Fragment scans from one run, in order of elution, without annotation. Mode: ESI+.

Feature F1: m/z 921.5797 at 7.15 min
565.2402|0.08
582.2496|0.08
583.2498|0.12
625.2665|0.85
626.2713|0.35
627.2670|0.08
641.2657|0.06
642.2689|0.25
643.2766|1.00
644.2789|0.37
645.2908|0.08
903.5748|0.13
919.5706|0.05
921.5781|0.50

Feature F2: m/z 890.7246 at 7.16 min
210.1311|1.00
211.1345|0.14
312.1695|0.12

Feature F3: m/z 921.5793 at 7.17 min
565.2468|0.06
582.2428|0.07
583.2598|0.12
593.2396|0.07
625.2650|0.75
626.2699|0.30
627.2709|0.07
641.2571|0.08
642.2657|0.29
643.2768|1.00
644.2830|0.34
645.2784|0.06
903.5591|0.09
921.5828|0.71

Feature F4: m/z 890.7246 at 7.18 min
210.1311|1.00
211.1342|0.13
312.1694|0.12

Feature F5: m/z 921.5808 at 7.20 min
306.0824|0.08
471.2070|0.09
583.2473|0.07
591.2634|0.08
625.2675|0.46
626.2706|0.27
641.2665|0.08
642.2726|0.38
643.2754|1.00
644.2788|0.30
645.2899|0.09
903.5650|0.09
919.5667|0.21
921.5817|0.65

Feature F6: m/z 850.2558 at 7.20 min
223.0468|0.17
284.9968|0.15
299.0498|0.35
300.0493|0.11
341.0096|0.10
355.0611|1.00
356.0627|0.30
357.0586|0.21
359.0194|0.31
360.0214|0.09
371.0923|0.28
372.0939|0.14
429.0832|0.29
445.1167|0.10

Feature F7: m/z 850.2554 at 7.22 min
223.0469|0.15
281.0387|0.11
284.9977|0.13
299.0496|0.34
300.0500|0.11
355.0605|1.00
356.0627|0.25
357.0587|0.18
359.0211|0.29
360.0208|0.12
371.0937|0.33
372.0947|0.11
429.0857|0.20
430.0867|0.12

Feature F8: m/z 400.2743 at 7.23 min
95.0535|0.05
100.0834|0.04
340.0945|0.06
400.2759|1.00

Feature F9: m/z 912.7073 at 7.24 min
210.1310|0.02
262.1263|0.08
263.1315|0.01
352.1648|0.01
362.1858|0.04
479.2685|0.01
489.2895|0.04
490.2933|0.01
558.4487|0.01
616.3926|0.06
617.3975|0.01
658.5026|0.03
785.6075|0.02
912.7069|1.00

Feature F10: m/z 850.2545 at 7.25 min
222.0417|0.19
223.0475|0.27
281.0399|0.10
284.9971|0.23
299.0523|0.26
355.0625|1.00
356.0606|0.24
357.0631|0.17
359.0228|0.23
371.0913|0.29
372.0913|0.16
373.0811|0.10
429.0830|0.16
816.5802|0.13

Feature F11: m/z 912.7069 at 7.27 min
210.1316|0.02
262.1273|0.09
263.1333|0.01
362.1864|0.04
479.2668|0.01
489.2894|0.04
490.2946|0.01
558.4454|0.01
591.2631|0.02
616.3953|0.06
617.3969|0.02
658.5045|0.03
785.6031|0.02
912.7073|1.00

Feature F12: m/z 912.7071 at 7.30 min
262.1278|0.06
362.1872|0.05
479.2644|0.02
489.2921|0.03
558.4470|0.02
591.2600|0.09
607.2532|0.01
608.2607|0.02
609.2681|0.04
616.3938|0.06
617.3925|0.02
658.5068|0.02
785.6022|0.02
912.7062|1.00

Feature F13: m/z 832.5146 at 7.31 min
494.1880|0.19
495.1926|0.06
496.2068|0.11
506.1902|0.05
512.2375|0.08
522.1844|1.00
523.1871|0.33
524.1998|0.35
525.2040|0.15
538.2112|0.20
554.2106|0.22
555.2182|0.18
556.2264|0.27
557.2288|0.10

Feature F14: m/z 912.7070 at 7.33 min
210.1308|0.02
262.1253|0.05
362.1859|0.03
489.2939|0.03
518.2324|0.02
591.2599|0.18
592.2683|0.04
607.2516|0.03
608.2607|0.04
609.2712|0.13
610.2686|0.02
616.3951|0.05
899.5375|0.03
912.7068|1.00

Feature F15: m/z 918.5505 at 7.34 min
518.2292|0.08
531.2408|0.09
549.2470|0.09
591.2574|1.00
592.2623|0.46
607.2545|0.10
608.2629|0.21
609.2713|0.61
610.2731|0.18
641.2646|0.17
899.5472|0.08
914.7187|0.21
915.7148|0.11
918.5460|0.18

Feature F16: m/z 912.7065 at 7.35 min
262.1267|0.08
362.1850|0.03
489.2934|0.04
549.2504|0.03
559.2313|0.03
591.2610|0.33
592.2632|0.05
607.2580|0.08
609.2702|0.15
610.2679|0.05
616.3843|0.05
658.5038|0.04
899.5307|0.04
912.7061|1.00

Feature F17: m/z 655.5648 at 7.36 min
119.0593|0.01
237.0624|0.16
238.0626|0.03
239.0647|0.01
377.2578|0.02
653.3538|0.01
653.4874|0.05
655.5641|1.00

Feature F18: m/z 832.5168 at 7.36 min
494.1887|0.18
495.1946|0.05
496.2054|0.13
506.1820|0.05
512.2309|0.05
522.1839|1.00
523.1890|0.33
524.2009|0.30
525.2036|0.08
538.2144|0.11
554.2136|0.12
555.2167|0.09
556.2262|0.27
557.2349|0.11

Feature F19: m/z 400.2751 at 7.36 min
109.0750|0.04
400.2758|1.00

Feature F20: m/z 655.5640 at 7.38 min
137.0351|0.01
163.0389|0.01
181.0518|0.02
210.1360|0.01
225.0264|0.01
237.0634|0.28
238.0633|0.04
239.0649|0.03
311.0907|0.02
377.2658|0.03
378.2634|0.03
653.4484|0.03
655.5637|1.00

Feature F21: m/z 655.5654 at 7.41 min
237.0638|0.18
238.0639|0.05
239.0593|0.02
311.0877|0.03
331.1198|0.01
375.2485|0.01
377.2608|0.02
381.1371|0.02
653.4486|0.02
653.4857|0.02
655.5645|1.00

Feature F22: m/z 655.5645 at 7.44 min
121.0744|0.01
161.1084|0.01
179.0823|0.01
181.0503|0.01
237.0630|0.12
238.0658|0.04
253.0891|0.01
377.2624|0.02
392.2541|0.01
653.4557|0.01
653.5483|0.01
655.5638|1.00

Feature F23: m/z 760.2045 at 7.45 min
223.0465|0.81
225.0263|0.25
281.0372|0.20
284.9984|0.21
299.0505|0.63
300.0488|0.24
355.0607|1.00
356.0604|0.36
357.0594|0.26
359.0212|0.20
371.0922|0.39
372.0931|0.18
373.0812|0.15
429.0840|0.21

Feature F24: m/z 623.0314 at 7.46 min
289.9315|0.05
331.9442|0.11
351.9520|0.09
393.9633|0.22
413.9716|0.13
415.9651|0.13
455.9829|0.18
457.9792|0.06
475.9897|0.20
477.9852|0.36
540.0042|0.84
541.0059|0.11
558.0145|0.29
623.0319|1.00

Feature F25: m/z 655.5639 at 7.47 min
237.0614|0.02
249.1323|0.01
295.1340|0.01
377.2607|0.02
653.1759|0.01
653.4644|0.02
655.5653|1.00

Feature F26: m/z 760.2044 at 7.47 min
223.0462|0.60
224.0482|0.10
225.0282|0.23
281.0387|0.18
284.9982|0.25
299.0502|0.60
300.0510|0.17
355.0609|1.00
356.0606|0.38
357.0580|0.18
359.0192|0.20
371.0925|0.32
372.0960|0.11
429.0814|0.17

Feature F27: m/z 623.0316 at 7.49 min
289.9307|0.07
331.9446|0.12
351.9503|0.08
393.9640|0.20
413.9713|0.13
415.9657|0.13
455.9829|0.17
457.9778|0.05
475.9886|0.18
477.9850|0.36
540.0032|0.93
541.0050|0.09
558.0146|0.31
623.0313|1.00

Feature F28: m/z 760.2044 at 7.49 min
223.0471|0.48
224.0476|0.14
225.0275|0.23
281.0384|0.18
284.9987|0.20
297.0699|0.14
299.0504|0.52
300.0514|0.16
355.0616|1.00
356.0607|0.31
357.0602|0.24
359.0202|0.19
371.0927|0.34
429.0839|0.21

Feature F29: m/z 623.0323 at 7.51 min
289.9313|0.06
331.9442|0.12
351.9506|0.07
393.9645|0.20
413.9719|0.15
415.9657|0.12
455.9831|0.20
457.9795|0.05
475.9901|0.20
477.9850|0.39
540.0038|0.92
541.0076|0.10
558.0158|0.31
623.0321|1.00

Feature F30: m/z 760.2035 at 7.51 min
223.0466|0.59
224.0476|0.11
225.0269|0.27
281.0389|0.19
284.9968|0.27
297.0680|0.15
299.0500|0.50
300.0497|0.18
355.0611|1.00
356.0616|0.34
357.0603|0.21
359.0202|0.19
371.0931|0.40
429.0826|0.18

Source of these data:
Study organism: Moorena bouillonii
Instrument: impact HD
Sample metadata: extract: dichloromethane-methanol (2:1); setting: Red Sea; material: cyanobacterial biomass; latitude and longitude as deposited: 27.35 N, 33.91 E
Dataset: Moorena bouillonii extracts
Keywords: Cyanobacterium, Moorena bouillonii
Accession: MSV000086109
